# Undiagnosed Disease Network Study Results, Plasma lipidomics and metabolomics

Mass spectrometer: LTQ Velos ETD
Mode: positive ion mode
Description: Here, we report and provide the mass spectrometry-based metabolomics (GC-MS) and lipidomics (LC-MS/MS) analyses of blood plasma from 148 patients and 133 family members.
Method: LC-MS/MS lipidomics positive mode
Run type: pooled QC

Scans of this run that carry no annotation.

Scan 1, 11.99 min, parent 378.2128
85.1065 645 / 95.1174 1213 / 97.1273 3004 / 99.0208 4255 / 101.1345 2615 / 111.1339 1951 / 113.1088 2409 / 115.0606 2212 / 123.0926 2285 / 125.1160 802 / 141.0331 1632 / 155.0687 742 / 157.1052 4288 / 181.2344 744 / 185.1877 940 / 195.1507 780 / 231.1636 1031 / 248.1745 2243 / 261.3155 970 / 290.3257 1070 / 315.2716 812 / 318.1968 2573 / 319.3911 824 / 320.2841 700 / 342.4191 1069 / 343.2696 1426 / 360.3392 10000 / 361.2010 7915

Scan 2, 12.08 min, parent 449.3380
123.1206 416 / 169.0945 233 / 239.2307 306 / 277.2795 269 / 291.2870 299 / 303.1854 246 / 305.2738 218 / 307.1680 275 / 319.1876 552 / 335.1667 640 / 343.4166 279 / 347.3846 265 / 349.1819 690 / 361.2814 712 / 375.4407 270 / 377.1770 284 / 387.3490 300 / 389.2687 1603 / 391.3539 598 / 403.4208 576 / 405.3221 397 / 413.3532 816 / 414.3047 346 / 430.6587 693 / 431.3777 5015 / 432.2191 1469 / 440.3213 328 / 449.3409 10000

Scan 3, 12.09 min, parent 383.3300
123.0601 924 / 137.1397 1057 / 157.1077 670 / 163.1487 836 / 181.1835 587 / 183.1986 545 / 195.0773 669 / 209.0665 611 / 211.1133 592 / 223.1215 966 / 225.1132 783 / 237.1560 773 / 239.2126 806 / 247.2012 826 / 251.1834 669 / 253.1428 2354 / 265.1494 559 / 267.2498 632 / 281.1292 562 / 283.1349 598 / 295.1693 2323 / 309.2516 988 / 323.2131 3176 / 325.1968 1273 / 337.3194 1212 / 347.2651 1190 / 365.2681 10000 / 366.2880 590

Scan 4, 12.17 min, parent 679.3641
221.1682 1324 / 293.1452 3246 / 307.3071 1171 / 319.2097 2097 / 320.2767 1225 / 329.3660 1291 / 345.0402 1278 / 399.8373 2173 / 405.3421 2585 / 419.3419 2152 / 423.4935 1181 / 435.3254 1713 / 449.2290 2846 / 473.3535 1742 / 476.6591 1963 / 493.3837 1217 / 549.2261 6685 / 565.3813 1281 / 566.6691 1340 / 579.2678 1456 / 601.4342 1653 / 619.2976 3238 / 623.6628 2057 / 635.3411 3282 / 649.3455 1436 / 661.3883 10000 / 662.5545 8276 / 670.9738 1955

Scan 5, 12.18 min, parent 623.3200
147.1173 845 / 148.1206 426 / 189.1642 274 / 190.1675 218 / 223.0524 262 / 239.0474 311 / 244.9979 845 / 246.0016 189 / 279.1153 203 / 295.1099 428 / 296.1135 337 / 321.0297 343 / 322.0337 188 / 377.0923 777 / 378.0957 748 / 433.1551 4541 / 434.1583 7185 / 435.1611 1199 / 510.1899 219 / 566.2531 371 / 623.3179 10000

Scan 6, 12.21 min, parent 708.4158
271.2549 771 / 353.0868 623 / 419.1371 717 / 433.3716 1139 / 450.3619 960 / 460.6830 772 / 463.9518 696 / 552.5809 627 / 564.1053 866 / 577.6265 565 / 578.6096 630 / 588.1981 836 / 606.5310 700 / 621.3874 10000 / 622.3802 825 / 633.6036 765 / 634.3948 769 / 635.2892 616 / 647.6578 576 / 648.7208 859 / 659.2706 1330 / 664.0029 620 / 671.3423 960 / 673.4040 687 / 678.5181 947 / 690.4144 3686 / 691.5408 2454 / 699.3062 639

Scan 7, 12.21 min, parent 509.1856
223.0526 1189 / 241.0487 136 / 279.0915 817 / 297.1570 150 / 397.0551 414 / 453.1097 10000 / 453.7653 236

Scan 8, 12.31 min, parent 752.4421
227.2077 1275 / 479.6865 1042 / 482.2460 1938 / 493.3256 1205 / 495.4642 1598 / 507.8937 1605 / 532.1264 1604 / 536.5007 1086 / 564.4393 1022 / 592.4066 1145 / 593.4112 963 / 621.4752 5232 / 622.4427 2708 / 627.4741 1029 / 664.5477 1155 / 676.3289 1548 / 684.2598 1103 / 685.4166 1530 / 691.6987 2734 / 692.4388 3461 / 694.5497 2158 / 708.2834 2233 / 716.6085 1491 / 717.4210 2127 / 734.2675 10000 / 735.6382 4397 / 743.1480 2508 / 743.8665 2425

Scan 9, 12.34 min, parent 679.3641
263.1121 3308 / 283.2877 2616 / 333.3493 3014 / 339.1843 1862 / 347.2433 1920 / 351.3284 2409 / 357.1957 1794 / 359.3777 1707 / 365.1868 2062 / 407.2872 3206 / 409.3605 4967 / 443.2960 1934 / 488.1343 2162 / 507.2915 1670 / 509.2869 1973 / 521.0712 3010 / 533.3673 2351 / 549.5621 3182 / 563.3647 1922 / 575.5154 2564 / 619.4786 7277 / 621.7052 3102 / 632.6523 2166 / 635.5325 1856 / 643.8110 2490 / 651.2052 2262 / 661.3104 3015 / 662.5031 10000

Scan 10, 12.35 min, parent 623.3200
147.1172 584 / 148.1206 269 / 189.1643 223 / 190.1677 154 / 223.0532 143 / 239.0472 225 / 244.9975 488 / 246.0021 154 / 295.1104 282 / 296.1135 241 / 321.0285 248 / 322.0330 147 / 377.0918 478 / 378.0947 505 / 379.0951 127 / 433.1547 3137 / 434.1580 4792 / 435.1609 1191 / 510.1895 194 / 566.2538 202 / 623.3178 10000

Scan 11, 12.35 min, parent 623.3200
215.1699 385 / 241.2762 589 / 242.1924 585 / 243.2338 384 / 271.2062 699 / 272.1782 946 / 273.2185 532 / 279.1024 347 / 280.0792 340 / 335.1907 641 / 336.1730 896 / 337.1726 764 / 433.1495 957 / 434.1608 1360 / 435.1394 425 / 509.1858 462 / 510.2169 1762 / 511.1932 2718 / 565.4818 591 / 566.3157 4193 / 567.2755 10000

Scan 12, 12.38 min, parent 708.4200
279.1928 1056 / 347.1704 1171 / 392.4516 1087 / 492.3748 1414 / 506.3909 1069 / 507.3111 1064 / 521.3381 1173 / 538.4855 1009 / 549.7650 1536 / 577.3815 1062 / 578.4351 2833 / 620.4900 1005 / 621.4531 5456 / 622.3180 1312 / 631.4537 1007 / 634.3536 2087 / 647.5012 1848 / 648.3680 3177 / 649.3483 2550 / 650.4523 2551 / 663.4918 1651 / 664.4495 2290 / 673.4106 3067 / 678.5028 1553 / 689.7998 3208 / 690.6199 10000 / 691.4270 7240 / 699.0225 1413

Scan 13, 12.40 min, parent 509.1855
223.0763 1267 / 241.0594 165 / 279.1267 924 / 297.1152 177 / 323.2245 104 / 379.2429 103 / 395.3160 114 / 397.0745 573 / 421.2415 116 / 449.1916 352 / 451.3262 127 / 453.1298 10000 / 473.3972 120 / 490.3931 237 / 491.3784 542 / 492.4829 108

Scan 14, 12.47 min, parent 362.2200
97.0848 1531 / 99.0950 2375 / 109.0915 340 / 111.0693 945 / 113.0298 2175 / 123.1431 456 / 139.0461 478 / 141.0645 594 / 156.9994 1354 / 169.0932 288 / 171.1168 424 / 215.1808 610 / 232.0717 369 / 243.2300 562 / 259.1011 449 / 260.1358 499 / 270.2716 316 / 271.2826 307 / 285.2323 420 / 287.1954 363 / 295.2148 396 / 300.2445 305 / 302.2735 916 / 311.2683 300 / 326.3139 533 / 327.1610 1429 / 344.4146 4302 / 345.1843 10000

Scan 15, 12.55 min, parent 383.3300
109.0590 69 / 123.0002 148 / 137.1492 130 / 157.1452 86 / 163.0915 87 / 181.1442 66 / 193.1933 79 / 195.0898 68 / 209.0144 106 / 225.1707 94 / 237.1483 77 / 239.1271 98 / 247.1956 132 / 251.1298 115 / 253.1125 311 / 267.1972 75 / 269.0968 80 / 271.2764 74 / 295.1462 255 / 305.2016 65 / 309.1804 159 / 323.2007 383 / 325.1093 100 / 337.3097 161 / 341.2803 92 / 347.1877 163 / 365.2703 1370 / 383.3336 10000

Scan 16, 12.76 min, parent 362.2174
97.0732 876 / 99.0006 2195 / 101.0345 978 / 109.1134 450 / 113.0541 1949 / 114.9850 962 / 122.9918 599 / 133.0981 454 / 139.0681 493 / 141.0296 460 / 157.1674 1451 / 171.1066 441 / 181.1606 446 / 215.1527 480 / 230.2624 437 / 232.1482 631 / 259.1972 550 / 299.2001 540 / 302.1590 979 / 304.9962 773 / 306.0269 2349 / 316.3288 454 / 326.2831 543 / 327.2333 1353 / 334.1699 461 / 343.1815 699 / 344.3313 4418 / 345.1527 10000

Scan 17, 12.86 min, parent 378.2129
95.1213 738 / 99.0630 2173 / 111.1284 1783 / 113.0277 1762 / 115.1486 2713 / 123.1631 1537 / 125.1463 528 / 137.1156 519 / 139.1850 428 / 141.0737 1347 / 155.1675 530 / 157.1543 2943 / 171.0798 601 / 195.2305 464 / 231.1992 689 / 248.1291 1865 / 290.2218 815 / 295.2246 463 / 311.1442 532 / 318.2101 1661 / 319.3065 516 / 320.2404 529 / 321.0799 454 / 334.2900 518 / 343.1346 1869 / 360.1419 6339 / 361.2230 5620 / 378.2181 10000

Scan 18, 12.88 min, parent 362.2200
97.0721 1067 / 99.0464 1036 / 101.0351 1026 / 109.0222 443 / 113.0860 1501 / 115.0246 722 / 125.1162 315 / 132.1621 667 / 137.0797 311 / 141.0617 449 / 157.1060 984 / 181.1519 577 / 215.1429 341 / 232.2597 484 / 242.9811 618 / 260.1718 379 / 274.2754 437 / 285.1207 356 / 299.1939 363 / 301.1752 457 / 302.1456 779 / 306.0435 494 / 326.1825 494 / 327.1518 1426 / 334.2843 469 / 343.3304 610 / 344.2771 3028 / 345.1432 10000

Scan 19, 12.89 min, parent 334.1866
97.0482 2770 / 99.0604 2326 / 101.0650 3066 / 109.1272 1282 / 111.0508 1493 / 113.0256 2039 / 115.0445 1826 / 123.1460 1216 / 125.1043 2045 / 127.0366 614 / 131.0405 809 / 139.1114 749 / 141.1118 769 / 149.1083 1097 / 157.1385 2418 / 167.1370 1470 / 169.0905 2779 / 171.1463 2851 / 181.0952 590 / 204.1567 683 / 215.0575 2260 / 243.1253 718 / 259.1901 805 / 274.1421 955 / 276.1746 743 / 299.1845 1667 / 316.1408 6233 / 317.2310 10000

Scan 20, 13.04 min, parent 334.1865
97.0629 2534 / 101.1247 2351 / 109.0644 1772 / 111.1140 1331 / 113.0541 1679 / 115.0079 1934 / 123.1485 1467 / 125.1157 725 / 130.9525 883 / 149.0776 1444 / 155.0944 610 / 157.0349 2177 / 167.0202 1963 / 169.1787 2056 / 171.0204 3374 / 187.1794 801 / 201.1293 725 / 203.0681 915 / 204.1385 701 / 215.1812 2146 / 243.1547 682 / 257.1750 776 / 274.0540 2415 / 276.2816 995 / 283.1713 776 / 299.0020 2555 / 316.1643 8218 / 317.1365 10000

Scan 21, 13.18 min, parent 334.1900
99.0998 1567 / 101.0979 2641 / 108.9903 1967 / 111.0716 1539 / 113.1034 2130 / 115.1534 1528 / 127.1700 1028 / 131.0701 783 / 149.1660 1460 / 157.1451 1839 / 167.1610 944 / 169.1831 1839 / 171.1404 1524 / 187.1534 536 / 204.2049 722 / 215.2639 2414 / 220.1532 750 / 243.2968 725 / 249.0327 511 / 271.2333 832 / 274.3083 1824 / 276.2797 692 / 288.2966 539 / 298.2960 1035 / 299.2067 2427 / 306.3568 821 / 316.2055 7036 / 317.1818 10000

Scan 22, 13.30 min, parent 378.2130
97.0911 2400 / 99.0471 2505 / 101.1224 1183 / 109.1145 894 / 111.1162 1371 / 113.0413 1421 / 115.0727 2662 / 123.1022 1181 / 125.1063 921 / 131.1314 669 / 141.1045 1703 / 142.1626 724 / 151.1396 774 / 155.1663 587 / 157.0639 2810 / 213.1245 570 / 248.2308 1611 / 290.2730 901 / 301.2838 711 / 318.2585 785 / 319.3263 688 / 332.0687 1051 / 336.4105 611 / 342.3592 1031 / 343.2552 1457 / 360.3384 7730 / 361.2939 5482 / 378.2153 10000

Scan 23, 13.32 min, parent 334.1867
97.0483 2849 / 101.1150 3054 / 109.1500 1873 / 111.0570 1238 / 113.1198 2471 / 115.0170 2966 / 123.1625 1723 / 127.0952 1183 / 130.9833 1061 / 141.1668 1688 / 143.1190 781 / 149.1018 1659 / 155.1467 1566 / 157.1276 2124 / 165.1390 763 / 167.1911 2061 / 169.2073 3009 / 171.1505 3498 / 204.1953 1233 / 215.0996 3799 / 257.2603 988 / 262.1653 888 / 274.1551 2158 / 276.1497 1231 / 298.3179 1599 / 299.1649 1927 / 316.3148 9591 / 317.1627 10000

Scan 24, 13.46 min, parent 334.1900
97.1074 3012 / 109.1171 2462 / 111.0605 909 / 113.1335 2719 / 115.0831 2482 / 127.1047 552 / 141.0706 702 / 149.1334 1753 / 157.1899 1705 / 165.1198 758 / 167.1122 1908 / 169.1317 2971 / 171.1641 2434 / 187.0830 625 / 204.2033 847 / 207.2414 806 / 215.2330 1937 / 229.2400 672 / 243.1668 576 / 257.2131 820 / 271.2298 819 / 274.1868 1792 / 276.2632 695 / 288.2251 498 / 298.2365 502 / 299.2321 1214 / 316.2258 6275 / 317.1738 10000

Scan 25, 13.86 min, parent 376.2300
97.0843 1385 / 99.0158 4646 / 101.1209 458 / 109.0740 721 / 111.0724 732 / 113.0890 1218 / 115.1353 891 / 123.0957 612 / 125.0381 427 / 137.1151 621 / 139.1411 448 / 141.1356 974 / 157.0450 5176 / 169.0618 721 / 171.1599 392 / 185.0835 388 / 256.2039 526 / 257.2594 432 / 299.2634 956 / 301.3131 496 / 316.1530 1930 / 317.1462 598 / 318.2815 509 / 340.2285 389 / 341.1825 3943 / 357.3860 885 / 358.4433 4473 / 359.1918 10000

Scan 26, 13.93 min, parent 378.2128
95.1257 719 / 97.1077 2204 / 99.0566 4183 / 101.0538 1553 / 111.0765 1687 / 113.0402 2252 / 115.1035 3077 / 123.1278 1801 / 137.1467 1480 / 141.1291 1977 / 157.0880 3471 / 165.1584 752 / 195.0895 1314 / 231.1412 649 / 237.1141 648 / 248.0515 3146 / 274.9866 638 / 289.2114 859 / 304.2477 766 / 318.2175 2588 / 319.3960 711 / 334.3469 681 / 341.9124 1175 / 343.2081 1846 / 359.3637 2107 / 360.3297 10000 / 361.2025 6569 / 363.1505 630

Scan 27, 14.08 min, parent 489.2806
123.0902 563 / 255.1989 486 / 283.1033 500 / 301.2270 493 / 317.0769 3103 / 327.2380 3359 / 328.2634 5336 / 331.2318 432 / 357.1844 570 / 359.2039 1047 / 377.1082 4214 / 389.2160 475 / 401.2192 1555 / 412.3781 716 / 415.2797 1016 / 429.2216 1699 / 431.1316 1447 / 443.3658 801 / 445.3456 759 / 453.3434 947 / 454.2313 641 / 461.4909 487 / 470.3641 1032 / 471.4041 10000 / 472.2755 4050 / 478.0509 730 / 480.8627 8518 / 483.4995 791

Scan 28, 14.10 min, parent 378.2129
95.0785 1009 / 99.0549 4030 / 113.0327 1828 / 115.0967 1685 / 123.1213 2491 / 131.0699 666 / 137.1512 829 / 139.1599 864 / 141.1732 2023 / 155.1855 747 / 157.0359 3946 / 159.1636 606 / 171.1234 941 / 181.2170 616 / 191.0762 678 / 195.1718 844 / 248.1869 2706 / 289.3592 719 / 315.1766 752 / 318.2691 2012 / 319.0702 650 / 320.1891 744 / 327.1896 606 / 332.3836 691 / 343.2090 2497 / 359.3154 1171 / 360.2915 10000 / 361.2232 7851

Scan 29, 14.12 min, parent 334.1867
97.1190 3056 / 99.1106 1754 / 109.0527 1095 / 111.0649 721 / 113.1386 1510 / 115.1142 1444 / 123.1147 1328 / 131.0924 828 / 141.0677 838 / 149.0965 1147 / 157.1668 1004 / 167.1777 1168 / 169.0352 2359 / 171.1924 2582 / 201.2564 688 / 203.1731 718 / 215.1655 2167 / 229.1525 617 / 243.2331 743 / 274.2269 1543 / 283.1944 672 / 288.2216 1029 / 290.1188 659 / 298.1123 733 / 299.2172 1919 / 306.3687 850 / 316.2109 6422 / 317.1306 10000

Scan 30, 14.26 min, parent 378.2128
95.1150 640 / 97.0863 1438 / 99.0537 3358 / 111.1509 979 / 113.1018 2056 / 115.0143 1960 / 123.1396 1636 / 125.1030 701 / 137.0918 501 / 141.0424 1557 / 142.0680 709 / 151.1945 885 / 155.0843 495 / 157.0783 3130 / 169.1373 559 / 195.1023 808 / 248.1965 1556 / 290.1909 860 / 315.2494 546 / 318.2784 1322 / 320.2755 827 / 334.2588 992 / 336.2685 629 / 343.1774 1290 / 359.3397 1752 / 360.2659 6228 / 361.2085 5687 / 378.2114 10000

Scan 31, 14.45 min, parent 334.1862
95.1302 911 / 97.0697 2964 / 99.1142 1136 / 101.0680 3230 / 109.0379 1210 / 111.1514 1188 / 113.0760 1381 / 115.0343 1840 / 123.0360 1141 / 131.1014 1192 / 141.1421 1105 / 149.1341 1551 / 156.9605 1594 / 167.1334 1149 / 169.1427 2280 / 171.1614 2319 / 204.1289 819 / 206.0239 783 / 215.1773 2733 / 223.1151 697 / 242.9900 722 / 257.0715 1028 / 274.1669 1512 / 292.0508 853 / 299.0715 2134 / 306.2351 1333 / 316.1800 5613 / 317.1721 10000

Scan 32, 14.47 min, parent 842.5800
184.1528 2364 / 308.1779 2760 / 311.3844 3094 / 341.2895 2873 / 397.3058 3447 / 495.4083 3159 / 509.4415 2288 / 510.1959 3173 / 514.2933 2977 / 552.5724 2797 / 656.3502 4173 / 661.1707 3205 / 702.4570 4166 / 708.7589 1935 / 710.4837 1888 / 712.4491 4926 / 732.6558 1980 / 754.4548 3449 / 760.5356 2212 / 770.4333 2167 / 771.3608 3565 / 782.3738 8677 / 783.5629 6760 / 799.0702 2498 / 807.4727 2399 / 823.5930 2636 / 824.6638 10000 / 825.4980 7097

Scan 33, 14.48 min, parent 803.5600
184.0737 1538 / 185.0763 136 / 204.1465 109 / 219.1749 10000 / 220.1782 7671 / 221.1813 1642

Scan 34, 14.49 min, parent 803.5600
184.0444 123 / 203.0659 629 / 204.1191 418 / 219.1347 10000 / 220.1070 7871 / 221.1085 1549 / 413.1477 211 / 505.3008 178 / 560.3017 162 / 561.2406 271 / 562.2306 292 / 617.6627 147 / 673.3621 199 / 674.3121 228 / 728.7277 181 / 730.2059 1652 / 743.5926 195 / 784.7034 574 / 785.6831 2145 / 786.5016 6172

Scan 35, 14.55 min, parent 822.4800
183.9790 340 / 386.1551 977 / 523.5204 391 / 536.0807 378 / 549.5071 495 / 551.6119 287 / 552.3934 355 / 589.5572 321 / 604.2675 10000 / 604.9710 372 / 618.4082 499 / 632.3141 308 / 692.3297 935 / 701.8000 321 / 721.3343 319 / 734.8469 437 / 737.0283 354 / 748.6258 620 / 760.8377 496 / 762.4604 1956 / 763.4562 1514 / 764.3920 801 / 773.4081 326 / 786.4885 369 / 792.3499 557 / 804.3407 3180 / 805.4655 1265 / 811.0649 362

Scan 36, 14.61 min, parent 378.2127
99.1314 4409 / 101.0974 2718 / 109.1053 1187 / 113.0514 2996 / 115.0395 3527 / 121.1305 772 / 123.0254 2061 / 137.1035 1556 / 139.1566 863 / 141.0890 3613 / 155.1170 1188 / 157.0682 3887 / 171.0580 1120 / 181.2343 747 / 231.1401 784 / 248.2300 2754 / 311.2563 720 / 315.0883 904 / 318.1751 3051 / 319.3497 786 / 320.2957 1123 / 332.3173 734 / 334.2758 784 / 342.2882 1059 / 343.1995 1939 / 360.2812 10000 / 361.1949 9127 / 369.3690 1014

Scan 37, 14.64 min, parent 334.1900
97.0630 2793 / 99.0706 1378 / 101.0402 2864 / 111.1345 1425 / 113.0178 1694 / 131.0438 679 / 137.1837 504 / 149.0146 1818 / 153.1623 508 / 155.1267 659 / 157.1508 1251 / 167.0820 878 / 169.1129 1534 / 171.1437 3247 / 183.1935 421 / 204.2510 773 / 215.1855 3359 / 217.0269 562 / 243.1920 877 / 257.2759 673 / 274.2686 658 / 288.2682 583 / 292.2048 665 / 298.2116 518 / 299.1633 1297 / 306.3557 901 / 316.2124 5224 / 317.1839 10000

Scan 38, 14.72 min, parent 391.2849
97.1251 445 / 99.0494 859 / 101.0855 257 / 113.0705 3708 / 114.1145 1403 / 149.0055 7808 / 150.0011 3528 / 157.1064 965 / 167.0302 1401 / 168.0585 854 / 169.0842 275 / 171.1840 275 / 261.0620 1017 / 262.1674 1256 / 278.2608 272 / 279.1674 4126 / 280.1060 6577 / 329.1407 268 / 332.0652 858 / 333.3060 267 / 334.2610 472 / 346.3380 299 / 348.2923 397 / 356.2717 309 / 357.1723 1361 / 374.3020 3003 / 375.2078 3645 / 391.2889 10000

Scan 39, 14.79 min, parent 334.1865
99.0408 2022 / 101.0631 2186 / 111.1352 1454 / 113.1235 1248 / 115.1076 2369 / 127.0954 837 / 139.0894 554 / 141.1012 1187 / 149.0461 1098 / 155.1558 645 / 157.0365 2746 / 167.1407 2137 / 169.1186 2817 / 171.1416 2800 / 187.1031 613 / 204.1689 545 / 215.1880 3484 / 221.2205 613 / 222.1494 740 / 243.0581 614 / 267.2897 930 / 274.1963 666 / 290.2638 753 / 298.3615 558 / 299.2130 1496 / 306.2412 1208 / 316.2068 7399 / 317.2124 10000

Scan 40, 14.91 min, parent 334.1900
97.0700 2958 / 99.1138 3089 / 101.0440 4921 / 111.0716 1006 / 113.0775 2474 / 115.1298 2929 / 123.1288 1470 / 125.1141 943 / 127.0992 691 / 141.0865 1849 / 149.1270 2971 / 151.1664 759 / 153.1081 839 / 157.0391 1694 / 167.1185 1869 / 169.1213 2654 / 171.0347 2674 / 215.1514 5296 / 257.1480 1061 / 259.1601 776 / 267.1931 871 / 274.1996 1739 / 276.2227 743 / 292.2571 751 / 299.1984 1745 / 316.2326 8672 / 317.1746 10000 / 317.8078 772

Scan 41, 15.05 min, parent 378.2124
97.0896 3376 / 99.0539 3917 / 101.1290 1950 / 111.1455 2026 / 113.1339 3640 / 115.1342 3088 / 131.0737 939 / 139.0704 974 / 141.1103 2158 / 142.1416 943 / 155.1851 742 / 157.0072 3595 / 159.1630 932 / 171.2221 800 / 191.1957 789 / 195.0457 1209 / 231.1597 1036 / 248.2086 2535 / 290.2814 893 / 301.1847 786 / 318.2315 2207 / 320.2749 1267 / 332.2296 746 / 334.2135 689 / 342.2056 982 / 343.2401 2594 / 360.2640 9806 / 361.1290 10000

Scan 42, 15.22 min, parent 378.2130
97.0921 2517 / 99.0526 4481 / 101.0399 2383 / 111.0976 1458 / 113.1467 2258 / 115.0601 3767 / 123.0006 2235 / 137.1085 932 / 139.0681 744 / 141.1742 1570 / 142.1827 685 / 155.1701 1263 / 157.0215 3585 / 171.1540 735 / 195.2196 985 / 231.1624 992 / 248.1980 2094 / 290.2028 1188 / 301.2018 707 / 318.2283 1752 / 327.1380 950 / 333.7213 968 / 342.1870 1278 / 343.2052 2139 / 359.3556 2355 / 360.2972 10000 / 361.1797 7352 / 369.4122 929

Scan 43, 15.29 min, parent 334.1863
97.1365 2761 / 99.1145 2046 / 101.0665 3975 / 109.0180 835 / 113.0681 3028 / 115.1074 3592 / 141.1079 1587 / 144.9781 710 / 149.0278 2241 / 152.1312 702 / 155.1193 956 / 157.0920 3397 / 159.0623 716 / 167.1501 1172 / 169.1292 2096 / 171.0924 3322 / 215.2329 3294 / 225.2777 913 / 243.2084 837 / 257.0751 796 / 270.7081 928 / 274.2054 2015 / 288.3205 1296 / 289.2480 749 / 299.2681 1336 / 306.1161 1270 / 316.2481 9117 / 317.2509 10000

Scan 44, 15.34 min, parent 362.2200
99.0610 1115 / 101.1235 1095 / 111.1498 889 / 113.0824 1321 / 115.1066 780 / 123.1539 730 / 133.1205 435 / 139.1297 360 / 141.0555 805 / 151.1535 312 / 153.0769 323 / 157.0630 1075 / 181.1274 651 / 215.2091 506 / 231.2158 417 / 232.1667 531 / 243.1382 327 / 260.2838 399 / 285.1131 340 / 295.2323 512 / 302.3741 489 / 317.2614 440 / 319.0998 399 / 326.3225 414 / 327.1739 1248 / 343.2312 605 / 344.3232 2859 / 345.1694 10000

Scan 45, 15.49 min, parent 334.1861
97.0446 2042 / 99.1307 2262 / 101.0489 2665 / 111.0812 1946 / 113.1089 2884 / 115.0955 1289 / 123.0606 1017 / 127.0411 854 / 131.0315 1005 / 149.1157 1781 / 152.0240 677 / 157.0893 1365 / 166.9315 1694 / 169.1312 1464 / 171.0860 2571 / 203.2128 795 / 204.0796 802 / 215.2266 2678 / 243.1497 825 / 271.2220 881 / 274.1597 1273 / 275.0686 649 / 288.3283 671 / 298.2675 1253 / 299.1139 2198 / 306.3813 622 / 316.3174 6749 / 317.1711 10000

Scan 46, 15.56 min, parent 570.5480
123.1412 504 / 135.0579 767 / 137.1764 419 / 149.0990 486 / 225.1663 4209 / 254.2701 1695 / 271.2726 553 / 272.2589 10000 / 328.3239 1612 / 496.4907 1295 / 552.6028 852 / 553.4166 3385

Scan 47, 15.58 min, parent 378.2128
85.0255 683 / 95.1129 1100 / 99.0275 4416 / 101.1120 2080 / 111.0791 1881 / 113.1022 2235 / 115.0629 3440 / 123.1519 1368 / 137.1630 943 / 139.0755 827 / 141.0786 1837 / 157.0089 4704 / 171.0915 843 / 248.2446 2965 / 272.2824 691 / 300.9099 1052 / 316.1967 818 / 318.0689 2436 / 321.3450 820 / 327.3005 790 / 336.2527 729 / 342.4257 1258 / 343.2602 2113 / 350.2194 805 / 359.4362 1643 / 360.2953 10000 / 361.1469 8613 / 369.3279 2872

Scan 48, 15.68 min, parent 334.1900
109.0684 1181 / 111.0898 1338 / 113.0807 1785 / 115.0874 1364 / 125.1674 619 / 127.1057 849 / 139.1720 463 / 141.1236 517 / 148.9868 1143 / 151.1791 603 / 155.1594 562 / 157.1105 1724 / 169.1672 2108 / 171.1350 2360 / 203.1926 1063 / 204.2002 666 / 215.0852 2799 / 257.2328 629 / 259.2250 491 / 271.2919 1267 / 275.0815 540 / 276.2838 632 / 288.3003 542 / 292.2166 496 / 298.3338 785 / 299.2022 1499 / 316.1935 5149 / 317.1595 10000

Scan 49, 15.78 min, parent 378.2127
85.0701 830 / 97.1218 3031 / 99.0669 4673 / 111.0852 1098 / 113.1017 2613 / 115.0783 4126 / 123.1613 2533 / 141.0855 3142 / 151.1578 1212 / 155.1804 1097 / 157.1781 4136 / 159.1253 1001 / 195.2050 1150 / 213.0643 811 / 248.1882 3987 / 290.2850 1559 / 301.1599 679 / 316.2712 804 / 318.1328 985 / 319.1460 833 / 320.1233 1636 / 332.3703 1274 / 334.2365 917 / 336.3549 1199 / 343.2114 1603 / 359.6864 2831 / 360.3533 10000 / 361.2647 7827

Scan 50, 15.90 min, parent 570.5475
123.1354 464 / 135.0730 740 / 149.1044 521 / 225.2169 4513 / 254.3150 1876 / 272.3154 10000 / 328.3640 1700 / 496.5270 1421 / 514.4915 705 / 553.4935 1467

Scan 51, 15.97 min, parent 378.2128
97.0567 3564 / 99.0233 3978 / 109.0869 687 / 111.1277 2277 / 113.0547 2581 / 123.0938 1625 / 131.1274 723 / 137.1252 776 / 139.1566 748 / 141.1284 1736 / 157.0587 3669 / 159.2010 642 / 169.1615 887 / 191.1418 692 / 195.2251 1794 / 196.1304 854 / 248.1562 2536 / 288.9190 682 / 318.2968 2365 / 327.1224 1054 / 331.3489 643 / 342.3235 770 / 343.2032 2905 / 349.2918 2247 / 359.2957 1387 / 360.3028 10000 / 361.1806 7164 / 369.4123 637
